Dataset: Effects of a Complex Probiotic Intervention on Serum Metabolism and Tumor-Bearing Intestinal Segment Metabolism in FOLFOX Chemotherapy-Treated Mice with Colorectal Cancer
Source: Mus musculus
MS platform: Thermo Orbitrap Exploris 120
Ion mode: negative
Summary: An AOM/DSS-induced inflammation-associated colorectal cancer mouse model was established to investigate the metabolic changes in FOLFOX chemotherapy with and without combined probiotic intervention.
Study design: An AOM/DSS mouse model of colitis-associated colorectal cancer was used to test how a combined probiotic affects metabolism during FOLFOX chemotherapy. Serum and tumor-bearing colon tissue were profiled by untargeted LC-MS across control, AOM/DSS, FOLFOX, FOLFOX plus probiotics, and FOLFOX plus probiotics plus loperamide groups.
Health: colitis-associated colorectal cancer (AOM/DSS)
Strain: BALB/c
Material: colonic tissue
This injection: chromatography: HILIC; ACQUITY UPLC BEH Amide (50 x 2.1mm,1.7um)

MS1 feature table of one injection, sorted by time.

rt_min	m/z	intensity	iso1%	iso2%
3.07	206.066	2.5e5	-	-
3.07	193.071	2.1e5	-	-
3.07	824.720	2.0e5	-	-
3.07	112.988	1.8e5	-	-
3.07	924.687	1.7e5	-	-
3.07	119.034	1.6e5	-	-
3.08	114.980	4.9e5	-	-
3.08	134.047	3.7e5	-	-
3.08	137.996	3.3e5	-	-
3.08	173.056	2.9e5	-	-
3.08	147.946	2.3e5	-	-
3.08	758.743	2.3e5	-	-
3.08	155.046	2.3e5	-	-
3.08	826.709	2.2e5	-	-
3.08	808.721	2.0e5	-	-
3.08	396.125	2.0e5	-	-
3.08	608.799	1.5e5	-	-
3.09	158.970	7.5e5	-	-
3.09	154.036	4.2e5	-	-
3.09	102.056	3.8e5	-	-
3.09	689.783	3.2e5	-	-
3.09	659.774	3.1e5	-	-
3.09	690.785	2.8e5	-	-
3.09	888.708	2.0e5	-	-
3.09	858.704	1.8e5	-	-
3.09	759.732	1.7e5	-	-
3.09	828.684	1.6e5	-	-
3.09	157.061	1.5e5	-	-
3.09	678.747	1.5e5	-	-
3.10	155.021	9.3e5	-	-
3.10	159.077	8.7e5	-	-
3.10	644.799	3.4e5	-	-
3.10	726.744	2.7e5	52	-
3.10	646.798	1.8e5	-	-
3.11	189.087	7.6e5	-	-
3.11	546.822	4.9e5	10	51
3.11	628.767	3.5e5	-	-
3.11	105.019	1.8e5	-	-
3.13	448.845	1.0e6	9	33
3.13	233.077	6.6e5	-	-
